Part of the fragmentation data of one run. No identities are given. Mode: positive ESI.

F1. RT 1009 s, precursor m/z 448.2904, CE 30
59.0603 / 317, 67.4849 / 212, 85.7771 / 183, 88.1118 / 999, 101.9363 / 239

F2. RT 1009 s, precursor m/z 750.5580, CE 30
88.1119 / 999, 110.0887 / 44, 426.9986 / 44, 452.4941 / 50

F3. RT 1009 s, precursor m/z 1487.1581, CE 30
164.0082 / 581, 184.0747 / 141, 184.8219 / 100, 591.5723 / 409, 592.5769 / 236
711.5239 / 602, 712.5314 / 508, 754.5709 / 999, 755.5773 / 781, 915.0743 / 105

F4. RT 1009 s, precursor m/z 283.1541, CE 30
64.8385 / 939, 67.1259 / 999, 82.2200 / 892, 131.4626 / 917

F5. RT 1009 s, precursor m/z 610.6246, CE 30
90.9015 / 444, 105.9055 / 518, 166.1343 / 445, 236.2371 / 999, 281.8095 / 403
330.2764 / 457, 416.0724 / 443

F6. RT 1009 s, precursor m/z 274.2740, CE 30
106.8786 / 110, 150.8902 / 127, 193.1229 / 145, 239.1270 / 192, 274.2737 / 999

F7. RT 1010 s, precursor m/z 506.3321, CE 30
59.0602 / 480, 77.9926 / 326, 88.1119 / 999, 123.0916 / 349, 360.0793 / 389
361.8106 / 325, 430.9141 / 353

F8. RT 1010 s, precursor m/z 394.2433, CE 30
79.7472 / 685, 88.1117 / 999, 112.9983 / 727, 145.9468 / 682, 189.3206 / 699

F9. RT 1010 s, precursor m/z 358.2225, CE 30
88.1120 / 999, 182.1996 / 393, 242.2338 / 377, 324.1935 / 331

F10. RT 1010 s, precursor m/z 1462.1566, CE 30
184.0742 / 215, 325.2735 / 277, 339.2914 / 259, 353.3083 / 164, 482.0655 / 127
591.5706 / 999, 715.0336 / 122, 739.5812 / 142, 866.4327 / 132, 1354.0125 / 130
1395.3186 / 122

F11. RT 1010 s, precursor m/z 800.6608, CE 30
86.0968 / 23, 104.1067 / 17, 184.0428 / 22, 184.0517 / 32, 184.0732 / 999
185.0773 / 17, 236.2382 / 24, 238.2527 / 128, 250.2197 / 33, 250.2528 / 675
251.2584 / 17, 268.2630 / 72, 370.3693 / 32, 590.5908 / 34, 602.5887 / 178
604.6036 / 43, 620.5999 / 80

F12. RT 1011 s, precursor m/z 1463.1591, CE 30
184.0741 / 71, 441.0129 / 47, 591.5707 / 999, 592.5764 / 111

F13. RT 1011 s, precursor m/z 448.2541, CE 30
59.0603 / 241, 88.1117 / 999, 161.0822 / 168, 346.0929 / 189

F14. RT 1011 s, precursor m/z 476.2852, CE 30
59.0604 / 710, 88.1119 / 500, 100.9630 / 283, 102.1274 / 487, 105.9155 / 312
107.0490 / 999, 149.0600 / 530, 399.8748 / 365

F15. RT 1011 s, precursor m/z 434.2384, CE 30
54.5421 / 260, 59.0604 / 299, 74.0964 / 429, 88.1119 / 999, 330.5199 / 341

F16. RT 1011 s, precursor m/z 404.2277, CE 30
68.9458 / 275, 88.1120 / 999, 129.8793 / 293, 263.9604 / 289, 275.0999 / 259

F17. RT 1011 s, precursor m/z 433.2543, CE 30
59.0603 / 999, 88.1116 / 424, 94.9574 / 243, 204.8029 / 213

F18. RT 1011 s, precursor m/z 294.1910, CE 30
65.4450 / 939, 118.0058 / 991, 158.1176 / 981, 160.0344 / 999, 172.4169 / 870
201.5560 / 802

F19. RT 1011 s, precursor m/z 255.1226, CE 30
93.2569 / 907, 247.7182 / 999

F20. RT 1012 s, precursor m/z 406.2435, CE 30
51.3603 / 512, 59.0604 / 513, 63.1758 / 588, 64.4934 / 571, 88.1121 / 999
96.6490 / 577, 102.4542 / 668, 147.5714 / 545, 169.3590 / 519, 265.3811 / 472
345.6796 / 499

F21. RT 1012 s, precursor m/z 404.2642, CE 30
74.0968 / 197, 88.1121 / 999, 100.0515 / 218, 169.9971 / 208

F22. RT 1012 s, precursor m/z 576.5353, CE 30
73.9828 / 553, 88.1118 / 970, 102.1275 / 999, 307.1067 / 711, 377.2560 / 612
439.7455 / 617

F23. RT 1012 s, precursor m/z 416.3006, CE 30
88.1121 / 999, 119.0842 / 341, 130.8958 / 366, 138.1821 / 305

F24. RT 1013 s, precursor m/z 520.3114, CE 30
59.0601 / 421, 80.0172 / 300, 88.1118 / 999, 102.1277 / 403, 140.1859 / 316
215.1911 / 324, 222.9516 / 335, 305.7727 / 352, 434.6553 / 351

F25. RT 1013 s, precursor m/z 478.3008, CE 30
59.0605 / 52, 74.9137 / 39, 88.1120 / 999, 188.0476 / 35

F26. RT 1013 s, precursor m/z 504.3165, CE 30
59.0602 / 261, 88.1120 / 999, 102.1279 / 364, 118.8877 / 175

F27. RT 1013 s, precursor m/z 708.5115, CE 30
204.8139 / 70, 308.0625 / 71, 439.2039 / 147, 495.2667 / 855, 496.2710 / 91
551.3284 / 999, 607.3892 / 593, 608.3901 / 100, 627.0023 / 73, 663.4558 / 412

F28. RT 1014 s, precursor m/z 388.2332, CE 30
61.3432 / 121, 66.8364 / 134, 79.2072 / 128, 88.1119 / 999, 102.1273 / 161
218.1366 / 126, 325.5160 / 155

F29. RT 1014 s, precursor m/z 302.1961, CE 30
50.6814 / 925, 53.9771 / 966, 105.0778 / 999

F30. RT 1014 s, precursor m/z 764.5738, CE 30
102.1277 / 999, 115.5132 / 72, 596.4364 / 69

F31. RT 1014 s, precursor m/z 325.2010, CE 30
67.8928 / 880, 101.9502 / 999, 121.1005 / 925, 217.0025 / 812

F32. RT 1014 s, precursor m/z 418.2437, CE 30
59.0604 / 539, 74.0963 / 360, 88.1120 / 999, 102.1272 / 340, 137.0962 / 303
250.2425 / 295

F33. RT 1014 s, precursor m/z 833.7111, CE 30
102.1277 / 120, 111.9035 / 47, 250.2532 / 167, 251.2330 / 76, 268.2639 / 423
269.2659 / 241, 286.2743 / 104, 287.2797 / 114, 304.2859 / 73, 388.2487 / 52
591.5767 / 87, 635.6160 / 207, 652.6253 / 190, 653.6255 / 999, 654.6315 / 57
671.6365 / 143

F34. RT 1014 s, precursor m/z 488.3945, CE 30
59.0603 / 399, 88.1119 / 999, 102.1277 / 440, 198.9072 / 261

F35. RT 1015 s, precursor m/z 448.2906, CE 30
88.1119 / 999, 104.9952 / 104, 262.9413 / 103, 273.2533 / 101, 275.2618 / 120

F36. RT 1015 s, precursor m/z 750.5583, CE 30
88.1120 / 999, 130.6107 / 24, 171.6411 / 30, 483.3762 / 31

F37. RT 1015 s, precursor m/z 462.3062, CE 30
54.9369 / 267, 88.1121 / 999, 97.0648 / 277, 102.1272 / 636, 182.0506 / 300
259.3022 / 290, 351.3666 / 386

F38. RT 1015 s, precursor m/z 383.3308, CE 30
88.1116 / 247, 95.0852 / 196, 130.8348 / 151, 383.3318 / 999

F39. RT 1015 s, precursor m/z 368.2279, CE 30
54.1987 / 611, 88.1118 / 999, 121.0902 / 593, 164.6193 / 543

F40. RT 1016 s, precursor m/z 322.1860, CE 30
89.9414 / 979, 132.8673 / 966, 154.9044 / 999, 253.0167 / 978

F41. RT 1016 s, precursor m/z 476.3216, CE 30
59.0605 / 875, 88.1119 / 999, 97.0649 / 665, 102.1275 / 724, 145.0764 / 714
445.1879 / 576

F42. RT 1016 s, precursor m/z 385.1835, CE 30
54.9404 / 332, 88.1122 / 999, 97.0648 / 605, 109.0645 / 513

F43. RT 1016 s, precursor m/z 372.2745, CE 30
75.5424 / 167, 84.8182 / 166, 88.1116 / 999, 90.9649 / 176

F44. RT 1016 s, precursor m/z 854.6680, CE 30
94.9640 / 53, 95.0752 / 8, 184.0734 / 52, 361.9752 / 6, 545.3132 / 6
624.5786 / 6, 854.6677 / 999

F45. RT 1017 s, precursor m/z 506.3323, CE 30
88.1121 / 999, 97.0649 / 249, 99.0442 / 264, 208.8698 / 244

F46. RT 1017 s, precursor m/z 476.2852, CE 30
59.0605 / 431, 88.1120 / 999, 102.1277 / 334, 150.0631 / 340, 170.2097 / 357
231.1893 / 275, 284.2669 / 309, 325.7890 / 292, 355.8401 / 360

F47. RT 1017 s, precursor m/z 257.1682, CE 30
136.0827 / 193, 257.1673 / 999

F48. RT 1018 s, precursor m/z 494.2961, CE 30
88.1116 / 561, 102.1274 / 999, 160.8057 / 399, 164.8714 / 562, 355.7989 / 506

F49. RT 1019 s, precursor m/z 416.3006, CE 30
88.1117 / 999, 102.1267 / 360, 120.0887 / 252, 247.0338 / 195

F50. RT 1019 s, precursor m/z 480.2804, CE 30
59.0602 / 315, 88.1118 / 999, 97.0633 / 198, 224.0539 / 207

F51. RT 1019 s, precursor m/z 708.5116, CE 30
88.1120 / 86, 345.9053 / 72, 439.2017 / 127, 495.2643 / 999, 496.2696 / 115
551.3297 / 897, 607.3928 / 807, 663.4590 / 397

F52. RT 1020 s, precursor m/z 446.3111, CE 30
88.1121 / 999, 102.1272 / 320, 261.0591 / 162, 437.1898 / 165

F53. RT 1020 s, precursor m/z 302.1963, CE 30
50.4013 / 998, 52.6714 / 935, 64.5558 / 946, 64.6999 / 999, 168.1566 / 904

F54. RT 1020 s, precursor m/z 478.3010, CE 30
57.3386 / 32, 59.0603 / 52, 68.1524 / 42, 79.1979 / 35, 88.1119 / 999
99.0440 / 36, 115.2080 / 34, 129.5724 / 36

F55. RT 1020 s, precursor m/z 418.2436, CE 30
88.1119 / 999, 287.7262 / 292, 375.3921 / 350, 375.4542 / 325

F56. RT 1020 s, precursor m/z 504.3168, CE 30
59.0602 / 256, 83.4191 / 253, 88.1117 / 999, 102.1277 / 360, 110.8212 / 207
160.2995 / 233, 201.4750 / 237

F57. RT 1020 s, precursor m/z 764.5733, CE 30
99.9312 / 65, 102.1274 / 999, 440.7113 / 64, 594.3044 / 55

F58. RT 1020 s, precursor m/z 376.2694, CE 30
59.0604 / 303, 64.0645 / 258, 88.1120 / 999, 274.9851 / 270

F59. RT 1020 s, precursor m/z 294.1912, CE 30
68.8800 / 843, 82.0523 / 999, 253.2626 / 899, 262.9991 / 798

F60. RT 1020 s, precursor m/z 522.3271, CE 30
55.4482 / 436, 74.5639 / 386, 88.1121 / 999, 97.0649 / 429, 103.6019 / 444
251.8600 / 417

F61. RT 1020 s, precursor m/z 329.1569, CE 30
96.8744 / 751, 209.0475 / 795, 233.0489 / 811, 244.2591 / 911, 326.9120 / 999

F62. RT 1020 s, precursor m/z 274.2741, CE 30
113.0601 / 203, 221.1206 / 200, 239.1279 / 199, 274.2747 / 999

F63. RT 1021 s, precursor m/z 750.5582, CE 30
88.1119 / 999, 217.1661 / 35, 359.9719 / 33, 462.1107 / 33, 499.8785 / 27
526.6949 / 35, 614.4392 / 28

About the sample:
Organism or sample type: Caenorhabditis elegans
Instrument: Thermo Orbitrap ID-X Tribrid
Study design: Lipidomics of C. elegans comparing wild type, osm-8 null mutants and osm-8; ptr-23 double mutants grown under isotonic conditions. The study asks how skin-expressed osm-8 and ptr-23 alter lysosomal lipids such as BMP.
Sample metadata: medium: NGM plates with OP50, 51 mM NaCl; genotype: osm-8(dr170) mutant; method: positive mode lipidomics, C18; material: whole worms (day 1 adults); time: day 1 adult
Project: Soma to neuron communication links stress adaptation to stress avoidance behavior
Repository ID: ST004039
